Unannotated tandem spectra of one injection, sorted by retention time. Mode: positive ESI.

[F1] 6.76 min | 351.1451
173.096 | 30
203.107 | 29
215.107 | 30
229.123 | 30
231.102 | 33
245.117 | 31
273.112 | 34
289.143 | 28
291.121 | 33
317.138 | 33
333.169 | 39
335.148 | 30
349.162 | 39
351.141 | 100

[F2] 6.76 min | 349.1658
173.096 | 22
201.091 | 21
229.122 | 24
243.138 | 28
245.117 | 22
271.133 | 29
289.107 | 25
289.142 | 28
303.159 | 26
317.137 | 22
331.153 | 35
347.146 | 25
347.184 | 25
349.162 | 100

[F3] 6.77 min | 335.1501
173.096 | 26
215.107 | 29
229.122 | 25
257.117 | 27
259.133 | 25
273.148 | 24
275.128 | 33
289.143 | 25
303.121 | 25
317.138 | 32
318.206 | 25
333.131 | 29
333.168 | 35
335.147 | 100

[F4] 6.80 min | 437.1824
173.096 | 18
215.107 | 18
227.106 | 18
253.122 | 20
255.102 | 18
285.111 | 18
299.128 | 20
359.149 | 18
401.159 | 22
403.175 | 27
419.169 | 34
435.163 | 39
435.200 | 23
437.178 | 100

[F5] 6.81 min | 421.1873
173.096 | 15
175.075 | 15
241.122 | 15
255.102 | 17
255.138 | 16
257.117 | 16
283.133 | 17
343.154 | 23
345.133 | 17
387.143 | 15
403.139 | 15
403.175 | 30
419.168 | 27
421.184 | 100

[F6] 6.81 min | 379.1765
215.107 | 29
229.122 | 29
241.123 | 30
243.102 | 31
257.117 | 35
259.133 | 29
299.164 | 28
301.143 | 36
315.159 | 31
345.169 | 39
361.164 | 59
363.180 | 42
377.158 | 61
379.174 | 100

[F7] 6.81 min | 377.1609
229.122 | 20
239.107 | 16
253.122 | 19
257.117 | 20
271.133 | 18
299.128 | 22
315.159 | 18
317.137 | 21
331.153 | 22
343.154 | 17
359.148 | 22
361.164 | 24
375.179 | 23
377.158 | 100

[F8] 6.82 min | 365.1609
215.107 | 30
227.107 | 29
245.117 | 34
259.133 | 30
287.128 | 31
303.158 | 35
305.137 | 34
319.153 | 32
333.132 | 28
347.148 | 47
349.164 | 34
363.141 | 37
363.178 | 34
365.157 | 100

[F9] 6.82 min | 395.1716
173.096 | 35
203.107 | 38
229.122 | 42
257.117 | 37
261.112 | 38
271.133 | 39
299.127 | 40
317.137 | 60
345.132 | 41
359.148 | 54
361.164 | 51
377.158 | 79
379.174 | 46
395.168 | 100

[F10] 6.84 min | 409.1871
173.096 | 41
188.909 | 100
227.107 | 44
257.118 | 45
287.127 | 46
313.143 | 52
315.122 | 43
331.153 | 58
332.951 | 59
373.164 | 48
375.181 | 46
391.174 | 64
393.155 | 46
409.184 | 99

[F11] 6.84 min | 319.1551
171.117 | 20
173.096 | 21
199.112 | 20
201.091 | 18
213.127 | 19
215.107 | 23
241.122 | 20
243.102 | 18
259.097 | 19
259.133 | 31
273.149 | 22
301.143 | 25
317.173 | 19
319.152 | 100

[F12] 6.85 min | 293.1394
173.096 | 34
187.112 | 31
189.091 | 25
215.107 | 32
217.123 | 24
231.102 | 24
231.138 | 25
233.117 | 45
247.133 | 26
261.112 | 26
275.128 | 25
291.122 | 31
291.159 | 35
293.137 | 100

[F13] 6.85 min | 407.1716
109.065 | 16
199.112 | 16
227.107 | 18
241.122 | 15
269.117 | 16
311.128 | 16
313.143 | 16
329.138 | 25
373.165 | 16
389.159 | 29
391.174 | 17
405.153 | 31
405.190 | 24
407.168 | 100

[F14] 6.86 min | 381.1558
215.107 | 35
227.107 | 35
243.102 | 37
259.133 | 35
275.128 | 36
303.123 | 42
305.137 | 36
319.153 | 38
345.170 | 41
347.148 | 41
363.142 | 49
363.179 | 46
365.159 | 53
381.150 | 100

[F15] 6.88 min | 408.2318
91.055 | 2
93.070 | 1
119.086 | 1
127.031 | 1
131.085 | 2
154.086 | 3
159.117 | 1
164.107 | 2
171.117 | 1
287.127 | 1
373.166 | 1
375.142 | 1
391.175 | 2
408.230 | 100

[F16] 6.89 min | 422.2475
257.118 | 5
269.116 | 5
283.133 | 4
285.112 | 5
301.143 | 5
329.138 | 5
343.154 | 5
345.133 | 4
371.149 | 5
389.158 | 5
403.175 | 4
405.153 | 4
405.190 | 5
422.246 | 100

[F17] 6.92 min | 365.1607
199.112 | 19
241.123 | 21
243.138 | 19
245.117 | 23
287.128 | 25
303.158 | 26
305.137 | 24
331.154 | 20
333.132 | 19
347.148 | 28
349.164 | 25
363.141 | 30
363.179 | 24
365.157 | 100

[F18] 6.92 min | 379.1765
215.107 | 31
241.122 | 28
243.138 | 27
259.132 | 25
287.128 | 29
301.143 | 33
303.122 | 28
319.152 | 26
345.169 | 32
347.111 | 27
361.164 | 44
363.143 | 26
377.157 | 40
379.174 | 100

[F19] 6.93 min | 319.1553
199.112 | 25
201.091 | 18
213.128 | 24
215.107 | 21
241.122 | 33
255.138 | 32
257.154 | 20
259.097 | 24
259.133 | 40
273.148 | 22
301.143 | 71
317.137 | 20
317.174 | 24
319.153 | 100

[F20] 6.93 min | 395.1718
231.102 | 34
257.117 | 39
285.112 | 35
299.128 | 35
301.144 | 41
317.138 | 44
345.133 | 45
359.149 | 40
359.186 | 36
361.165 | 54
363.143 | 40
377.160 | 59
379.175 | 47
395.167 | 100

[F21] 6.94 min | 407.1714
227.106 | 17
269.117 | 18
283.133 | 15
285.112 | 15
329.138 | 18
331.153 | 15
345.168 | 14
375.143 | 16
389.160 | 22
389.194 | 17
391.175 | 18
405.152 | 28
405.185 | 22
407.168 | 100

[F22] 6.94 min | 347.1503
215.107 | 18
227.107 | 24
241.122 | 23
269.117 | 21
271.133 | 19
273.112 | 18
285.149 | 19
287.127 | 30
301.143 | 25
329.139 | 21
329.175 | 21
345.169 | 27
345.262 | 38
347.147 | 100

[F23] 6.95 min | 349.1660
201.091 | 20
229.123 | 24
243.138 | 19
245.118 | 21
257.117 | 19
271.133 | 24
273.112 | 19
289.143 | 25
303.158 | 26
331.153 | 32
333.169 | 21
347.147 | 30
347.184 | 20
349.163 | 100

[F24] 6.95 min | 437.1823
227.107 | 18
299.128 | 19
343.154 | 21
359.148 | 18
387.144 | 18
389.159 | 18
401.160 | 21
403.176 | 22
405.154 | 19
419.170 | 34
421.185 | 23
435.163 | 42
435.202 | 19
437.179 | 100

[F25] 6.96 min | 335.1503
173.096 | 23
203.107 | 25
215.107 | 25
229.096 | 42
229.122 | 29
257.117 | 29
273.148 | 26
275.128 | 33
289.143 | 27
301.143 | 34
317.138 | 29
319.154 | 36
333.168 | 35
335.146 | 100

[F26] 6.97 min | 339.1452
175.112 | 19
201.091 | 23
203.107 | 24
219.102 | 29
233.117 | 23
247.097 | 21
261.113 | 30
263.128 | 20
279.123 | 23
307.116 | 21
321.133 | 21
321.168 | 21
337.161 | 29
339.142 | 100

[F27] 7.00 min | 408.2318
119.086 | 4
215.107 | 5
227.106 | 4
269.117 | 5
285.148 | 5
287.127 | 6
329.138 | 5
331.152 | 5
345.169 | 4
347.148 | 4
375.144 | 6
389.158 | 5
391.175 | 6
408.230 | 100

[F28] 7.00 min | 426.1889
109.065 | 66
119.086 | 71
151.076 | 67
173.096 | 72
215.107 | 75
229.122 | 85
231.102 | 75
233.117 | 66
243.102 | 66
245.118 | 74
333.131 | 69
379.137 | 100
393.155 | 89
393.190 | 78

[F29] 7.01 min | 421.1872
239.106 | 17
241.123 | 18
255.101 | 15
255.139 | 17
299.128 | 18
329.138 | 18
343.153 | 17
359.148 | 15
361.163 | 17
389.159 | 15
403.175 | 23
419.168 | 30
419.205 | 17
421.184 | 100

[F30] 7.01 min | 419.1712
123.081 | 10
173.096 | 12
227.107 | 11
253.122 | 11
255.138 | 11
267.138 | 11
313.142 | 11
385.165 | 11
387.142 | 11
401.160 | 14
403.176 | 15
417.153 | 20
417.190 | 18
419.168 | 100

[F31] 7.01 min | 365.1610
199.112 | 26
243.138 | 27
259.133 | 32
287.128 | 38
303.158 | 30
305.137 | 29
331.153 | 30
333.132 | 25
347.148 | 38
347.185 | 25
349.164 | 42
363.142 | 39
363.179 | 38
365.157 | 100

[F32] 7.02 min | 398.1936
123.081 | 67
159.117 | 56
185.096 | 56
189.091 | 61
201.091 | 61
203.107 | 58
229.122 | 59
231.102 | 56
261.112 | 56
265.123 | 60
305.137 | 83
333.134 | 65
351.142 | 100
365.159 | 79

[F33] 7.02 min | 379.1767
215.107 | 36
243.102 | 31
243.137 | 33
255.138 | 33
287.128 | 33
301.144 | 45
303.122 | 31
319.152 | 34
345.169 | 33
347.148 | 33
361.165 | 61
363.181 | 33
377.157 | 53
379.174 | 100

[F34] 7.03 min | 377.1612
227.107 | 18
241.122 | 18
257.117 | 21
271.133 | 20
299.128 | 22
301.143 | 18
317.137 | 24
331.153 | 21
345.132 | 20
359.148 | 25
359.186 | 18
361.165 | 24
375.179 | 23
377.158 | 100

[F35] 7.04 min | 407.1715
227.106 | 14
241.122 | 17
269.117 | 17
283.133 | 15
287.128 | 16
329.138 | 17
345.168 | 17
347.148 | 16
375.142 | 15
389.158 | 19
391.174 | 15
405.152 | 26
405.189 | 26
407.168 | 100

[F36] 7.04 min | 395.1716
201.091 | 29
215.107 | 35
257.117 | 32
275.128 | 32
299.128 | 34
317.137 | 40
345.133 | 28
347.148 | 28
359.150 | 29
361.164 | 32
377.159 | 47
379.174 | 32
393.186 | 28
395.167 | 100

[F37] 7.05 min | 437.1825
203.107 | 19
241.123 | 19
283.133 | 18
343.154 | 19
357.169 | 19
359.148 | 24
387.143 | 19
403.175 | 27
405.154 | 23
419.169 | 27
421.185 | 22
435.163 | 43
435.200 | 24
437.178 | 100

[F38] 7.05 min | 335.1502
173.096 | 23
187.097 | 23
201.091 | 22
215.107 | 31
229.122 | 32
257.117 | 27
273.148 | 25
275.128 | 32
289.143 | 24
303.122 | 23
317.138 | 27
317.174 | 22
333.168 | 44
335.148 | 100

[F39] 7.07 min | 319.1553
157.101 | 19
173.096 | 20
185.096 | 18
199.112 | 22
213.127 | 18
215.107 | 19
241.122 | 18
259.097 | 20
259.133 | 30
273.148 | 22
301.144 | 25
317.137 | 20
317.174 | 25
319.152 | 100

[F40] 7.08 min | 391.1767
198.185 | 23
211.112 | 14
245.118 | 12
285.112 | 12
285.148 | 14
295.134 | 12
299.128 | 14
313.144 | 20
331.153 | 16
359.148 | 13
373.165 | 19
375.180 | 14
389.156 | 18
391.173 | 100

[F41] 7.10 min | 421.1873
211.111 | 14
227.107 | 15
243.102 | 16
255.137 | 16
283.133 | 15
297.148 | 13
343.154 | 16
387.181 | 15
389.159 | 17
403.175 | 22
405.152 | 14
419.168 | 28
419.206 | 18
421.184 | 100

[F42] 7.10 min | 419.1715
239.106 | 10
241.122 | 11
253.122 | 11
297.149 | 12
299.128 | 12
313.143 | 10
341.139 | 10
357.169 | 10
359.148 | 10
401.158 | 13
403.175 | 12
417.152 | 22
417.190 | 24
419.168 | 100

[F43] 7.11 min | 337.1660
145.086 | 36
173.096 | 42
199.112 | 35
203.107 | 36
217.086 | 41
217.122 | 34
219.102 | 32
231.102 | 32
259.133 | 45
261.113 | 32
277.107 | 35
319.153 | 56
335.183 | 36
337.163 | 100

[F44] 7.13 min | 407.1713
241.122 | 13
255.138 | 13
269.117 | 13
287.128 | 16
313.143 | 13
329.139 | 15
347.147 | 15
373.163 | 15
375.141 | 13
389.158 | 15
391.175 | 14
405.153 | 21
405.190 | 25
407.168 | 100

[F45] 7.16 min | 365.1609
215.107 | 29
227.107 | 29
229.122 | 30
245.117 | 34
259.133 | 28
287.128 | 33
303.159 | 30
331.153 | 34
347.148 | 30
347.184 | 29
349.164 | 31
363.140 | 35
363.179 | 50
365.157 | 100

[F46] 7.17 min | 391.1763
215.107 | 17
227.107 | 15
271.133 | 18
285.148 | 15
299.128 | 15
313.144 | 20
329.174 | 18
331.117 | 16
331.152 | 17
359.147 | 18
373.164 | 22
375.181 | 17
389.155 | 16
391.173 | 100

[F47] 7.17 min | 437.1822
227.107 | 18
241.122 | 18
283.133 | 18
313.144 | 17
343.154 | 20
359.149 | 21
389.159 | 17
401.160 | 21
403.175 | 19
419.170 | 26
421.186 | 20
435.162 | 36
435.200 | 26
437.178 | 100

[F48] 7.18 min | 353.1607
173.096 | 17
175.112 | 15
201.091 | 16
203.107 | 16
233.117 | 19
261.112 | 16
275.128 | 21
293.138 | 18
303.122 | 16
319.153 | 20
335.148 | 27
337.163 | 22
351.176 | 15
353.157 | 100

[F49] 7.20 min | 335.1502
157.086 | 22
173.096 | 24
187.112 | 23
201.091 | 20
203.107 | 25
215.107 | 24
229.122 | 28
257.117 | 25
273.148 | 24
275.127 | 32
289.142 | 21
317.137 | 27
333.168 | 37
335.147 | 100

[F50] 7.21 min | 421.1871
253.122 | 15
255.138 | 17
269.117 | 16
271.133 | 15
283.133 | 18
313.143 | 16
341.175 | 17
343.154 | 16
361.165 | 17
387.180 | 18
403.175 | 27
419.168 | 33
419.205 | 22
421.184 | 100

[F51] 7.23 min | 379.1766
199.112 | 24
241.122 | 24
243.138 | 21
259.133 | 22
273.149 | 21
301.143 | 29
319.153 | 26
343.154 | 23
345.169 | 24
347.147 | 23
361.164 | 37
363.180 | 21
377.157 | 35
379.174 | 100

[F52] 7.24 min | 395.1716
215.107 | 38
229.123 | 33
241.122 | 36
257.118 | 34
301.143 | 39
303.123 | 38
317.138 | 51
333.169 | 37
359.149 | 37
361.164 | 49
363.142 | 39
377.159 | 51
379.174 | 50
395.166 | 100

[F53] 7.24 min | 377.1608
211.112 | 18
229.122 | 17
255.138 | 18
257.117 | 17
271.133 | 20
301.143 | 17
315.158 | 17
317.138 | 24
345.132 | 20
359.148 | 19
359.186 | 18
361.164 | 19
375.178 | 40
377.158 | 100

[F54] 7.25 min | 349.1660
187.112 | 20
215.107 | 25
229.122 | 25
243.138 | 25
257.117 | 20
271.133 | 29
273.112 | 20
289.143 | 31
303.158 | 24
317.138 | 23
331.154 | 32
347.147 | 34
347.184 | 25
349.162 | 100

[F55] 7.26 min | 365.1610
215.107 | 28
227.107 | 26
243.138 | 26
259.133 | 28
287.127 | 38
303.159 | 33
305.137 | 29
319.153 | 27
331.154 | 40
347.148 | 27
347.184 | 29
363.140 | 34
363.179 | 38
365.157 | 100

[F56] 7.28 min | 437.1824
109.065 | 17
199.111 | 16
231.102 | 16
257.117 | 16
315.158 | 16
343.154 | 16
359.149 | 22
387.145 | 16
403.175 | 23
419.170 | 23
421.185 | 23
435.163 | 38
435.200 | 32
437.178 | 100

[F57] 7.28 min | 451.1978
147.080 | 18
269.117 | 19
271.133 | 18
355.153 | 18
373.164 | 26
401.159 | 20
415.175 | 25
417.190 | 27
433.186 | 32
435.164 | 21
435.201 | 20
449.178 | 52
449.216 | 23
451.194 | 100

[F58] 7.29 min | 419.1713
159.080 | 10
173.096 | 11
241.123 | 11
299.127 | 10
357.170 | 10
359.147 | 10
385.165 | 10
386.160 | 10
401.159 | 11
401.197 | 10
403.176 | 10
417.152 | 20
417.189 | 23
419.169 | 100

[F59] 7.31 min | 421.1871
109.065 | 13
159.081 | 13
253.122 | 13
255.138 | 13
283.134 | 14
297.113 | 13
299.128 | 15
343.156 | 16
385.164 | 12
389.160 | 14
403.175 | 19
419.168 | 29
419.204 | 18
421.183 | 100

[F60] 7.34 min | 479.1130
85.065 | 31
89.042 | 24
91.055 | 22
93.070 | 20
117.070 | 23
119.086 | 25
131.086 | 27
133.069 | 24
133.101 | 22
143.086 | 27
157.101 | 26
477.173 | 35
477.210 | 35
479.110 | 100

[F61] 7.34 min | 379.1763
215.107 | 25
257.154 | 23
259.133 | 24
287.127 | 22
301.143 | 36
315.159 | 20
317.175 | 24
319.151 | 23
343.153 | 22
345.169 | 25
361.164 | 33
377.157 | 45
377.194 | 23
379.174 | 100

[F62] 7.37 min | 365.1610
227.107 | 28
245.117 | 27
259.133 | 28
273.112 | 28
287.128 | 27
289.143 | 30
305.137 | 30
331.153 | 33
347.148 | 33
347.185 | 35
349.164 | 29
363.140 | 29
363.177 | 35
365.156 | 100

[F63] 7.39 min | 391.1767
109.065 | 11
253.122 | 11
271.133 | 12
299.128 | 12
313.143 | 15
329.174 | 11
331.153 | 13
345.169 | 11
359.149 | 15
373.164 | 16
389.159 | 18
389.192 | 17
389.287 | 11
391.173 | 100

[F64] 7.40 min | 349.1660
187.112 | 25
215.107 | 26
229.122 | 32
243.138 | 27
257.117 | 24
271.133 | 29
289.143 | 29
303.158 | 25
317.137 | 25
331.154 | 37
333.169 | 24
347.147 | 30
347.183 | 30
349.162 | 100

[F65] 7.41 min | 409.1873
215.107 | 31
245.118 | 33
257.117 | 42
271.133 | 35
285.148 | 32
331.154 | 45
333.132 | 32
359.149 | 40
373.164 | 47
375.180 | 41
391.174 | 52
393.191 | 44
407.168 | 37
409.184 | 100

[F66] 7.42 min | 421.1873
227.107 | 15
241.122 | 14
243.138 | 14
257.118 | 15
283.133 | 19
299.128 | 14
327.159 | 16
343.154 | 15
387.179 | 17
403.175 | 26
405.190 | 18
419.168 | 25
419.205 | 21
421.184 | 100

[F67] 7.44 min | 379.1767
215.107 | 23
241.122 | 27
259.133 | 23
273.148 | 23
301.143 | 28
315.159 | 22
317.174 | 29
319.153 | 28
345.170 | 28
347.148 | 26
361.164 | 40
363.180 | 24
377.156 | 38
379.174 | 100

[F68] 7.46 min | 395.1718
69.034 | 75
155.070 | 43
215.107 | 48
241.122 | 40
257.117 | 43
273.148 | 41
301.143 | 46
303.123 | 40
317.137 | 42
347.148 | 40
361.164 | 49
377.157 | 53
393.186 | 41
395.166 | 100

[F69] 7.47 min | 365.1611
227.107 | 31
259.133 | 30
271.133 | 29
287.127 | 31
289.143 | 28
303.159 | 32
305.137 | 30
331.153 | 35
347.148 | 39
347.184 | 31
349.164 | 37
363.140 | 28
363.179 | 41
365.157 | 100

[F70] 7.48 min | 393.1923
69.034 | 28
227.107 | 23
229.123 | 23
245.117 | 22
269.117 | 22
273.148 | 23
315.159 | 28
317.137 | 26
333.132 | 25
333.167 | 26
361.164 | 23
375.179 | 39
391.174 | 24
393.189 | 100

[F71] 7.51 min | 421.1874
83.050 | 13
227.107 | 12
255.139 | 13
283.133 | 15
297.149 | 13
315.160 | 12
325.143 | 12
343.154 | 13
387.178 | 15
403.175 | 23
405.190 | 13
419.168 | 23
419.206 | 19
421.184 | 100

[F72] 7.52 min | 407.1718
215.107 | 19
241.122 | 18
253.122 | 18
269.117 | 19
301.143 | 18
329.139 | 20
345.169 | 18
373.164 | 23
375.143 | 22
389.159 | 23
391.175 | 26
405.153 | 20
405.190 | 33
407.169 | 100

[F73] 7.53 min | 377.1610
229.122 | 17
241.122 | 23
243.138 | 18
257.117 | 20
271.133 | 18
285.149 | 19
299.164 | 18
301.143 | 17
317.137 | 20
345.132 | 20
359.149 | 18
359.186 | 21
375.179 | 28
377.158 | 100

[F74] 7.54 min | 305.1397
157.101 | 24
171.117 | 24
187.112 | 25
199.112 | 24
203.107 | 25
229.123 | 28
243.138 | 27
245.117 | 44
245.154 | 25
259.133 | 24
287.128 | 23
287.164 | 28
303.158 | 41
305.137 | 100

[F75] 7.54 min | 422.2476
93.070 | 2
107.086 | 2
119.086 | 2
131.086 | 2
133.101 | 2
145.101 | 2
159.117 | 2
164.107 | 3
283.133 | 2
308.179 | 2
389.160 | 2
405.153 | 2
405.190 | 2
422.246 | 100

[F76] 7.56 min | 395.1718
189.091 | 74
199.112 | 73
203.107 | 73
243.102 | 69
257.117 | 91
285.112 | 75
301.144 | 86
303.122 | 93
317.138 | 90
319.153 | 68
347.149 | 81
361.164 | 96
377.158 | 100
379.175 | 72

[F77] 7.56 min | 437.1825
109.065 | 14
257.118 | 13
299.128 | 16
343.154 | 17
359.148 | 14
389.159 | 13
403.175 | 22
405.154 | 16
419.172 | 18
419.205 | 16
421.187 | 13
435.163 | 30
435.200 | 30
437.179 | 100

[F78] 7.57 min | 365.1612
173.096 | 23
227.107 | 24
229.122 | 26
245.118 | 28
287.127 | 34
303.158 | 31
305.137 | 29
331.154 | 27
347.148 | 34
347.184 | 25
349.165 | 39
363.140 | 25
363.179 | 41
365.157 | 100

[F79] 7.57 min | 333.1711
157.101 | 20
173.096 | 22
199.112 | 20
215.107 | 23
227.107 | 21
229.123 | 21
255.138 | 23
257.117 | 22
273.112 | 31
273.149 | 28
287.164 | 24
315.159 | 30
331.190 | 25
333.168 | 100

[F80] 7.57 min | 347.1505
157.101 | 20
199.112 | 20
227.107 | 30
241.122 | 24
243.138 | 27
269.117 | 22
271.133 | 23
287.127 | 32
287.164 | 21
301.144 | 22
329.138 | 25
329.174 | 29
345.169 | 28
347.147 | 100

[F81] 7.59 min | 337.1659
107.086 | 28
173.096 | 34
187.112 | 28
201.091 | 28
203.107 | 31
215.107 | 28
217.086 | 28
217.123 | 31
259.133 | 37
277.143 | 29
305.137 | 34
319.153 | 39
335.184 | 31
337.163 | 100

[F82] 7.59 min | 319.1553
91.055 | 22
157.101 | 19
171.117 | 19
199.112 | 20
213.128 | 20
215.107 | 21
241.122 | 21
245.117 | 20
259.097 | 19
259.133 | 37
273.149 | 21
301.144 | 24
317.174 | 26
319.153 | 100

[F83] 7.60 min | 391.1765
229.122 | 14
239.107 | 16
241.122 | 17
257.117 | 14
271.133 | 14
299.128 | 15
313.144 | 19
331.153 | 18
359.148 | 14
373.164 | 18
375.179 | 16
389.154 | 17
389.195 | 19
391.174 | 100

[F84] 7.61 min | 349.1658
137.060 | 23
229.122 | 25
243.138 | 29
257.117 | 22
271.133 | 33
273.148 | 22
287.164 | 25
289.143 | 38
317.137 | 23
331.154 | 34
331.190 | 22
347.147 | 25
347.183 | 30
349.162 | 100

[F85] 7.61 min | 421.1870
119.086 | 14
173.096 | 12
215.106 | 14
227.107 | 13
241.122 | 13
311.129 | 14
329.138 | 14
343.154 | 16
345.170 | 13
361.162 | 14
403.175 | 19
419.168 | 30
419.205 | 23
421.184 | 100

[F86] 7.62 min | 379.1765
215.107 | 23
229.122 | 22
241.122 | 22
287.128 | 21
301.143 | 33
317.174 | 24
319.153 | 22
345.169 | 29
347.148 | 23
361.163 | 39
363.180 | 22
377.157 | 31
377.194 | 27
379.174 | 100

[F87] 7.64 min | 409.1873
107.086 | 31
159.080 | 31
189.091 | 31
203.107 | 31
257.118 | 34
271.133 | 37
299.128 | 35
317.138 | 40
331.153 | 42
359.149 | 41
375.181 | 36
377.159 | 38
391.175 | 54
409.184 | 100

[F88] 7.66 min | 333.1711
173.096 | 19
187.112 | 19
213.128 | 19
229.122 | 24
255.138 | 21
273.112 | 26
273.149 | 29
287.164 | 19
301.143 | 19
315.159 | 30
317.138 | 19
331.153 | 23
331.190 | 27
333.168 | 100

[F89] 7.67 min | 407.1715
173.096 | 16
215.107 | 17
241.123 | 18
253.123 | 17
301.143 | 16
329.139 | 16
329.175 | 17
359.150 | 15
373.164 | 22
389.159 | 20
391.175 | 21
405.153 | 15
405.189 | 32
407.169 | 100

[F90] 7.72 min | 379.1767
227.106 | 23
229.122 | 23
241.122 | 24
285.149 | 27
287.127 | 23
301.144 | 37
319.152 | 28
345.170 | 38
347.148 | 26
361.164 | 34
363.180 | 30
377.157 | 32
377.195 | 38
379.173 | 100

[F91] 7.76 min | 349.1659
173.096 | 23
203.107 | 23
229.122 | 32
243.138 | 26
271.133 | 29
273.149 | 22
289.144 | 29
315.159 | 22
317.137 | 24
331.153 | 31
333.169 | 22
347.148 | 31
347.184 | 53
349.162 | 100

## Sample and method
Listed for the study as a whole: Synechococcus, environmental samples
MS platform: Q Exactive HF-X
Preparation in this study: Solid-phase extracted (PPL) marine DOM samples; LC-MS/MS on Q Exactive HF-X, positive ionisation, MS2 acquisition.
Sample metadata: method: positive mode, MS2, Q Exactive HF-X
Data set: DOM Interlab-LCMS 2021 - lab 18
Accession: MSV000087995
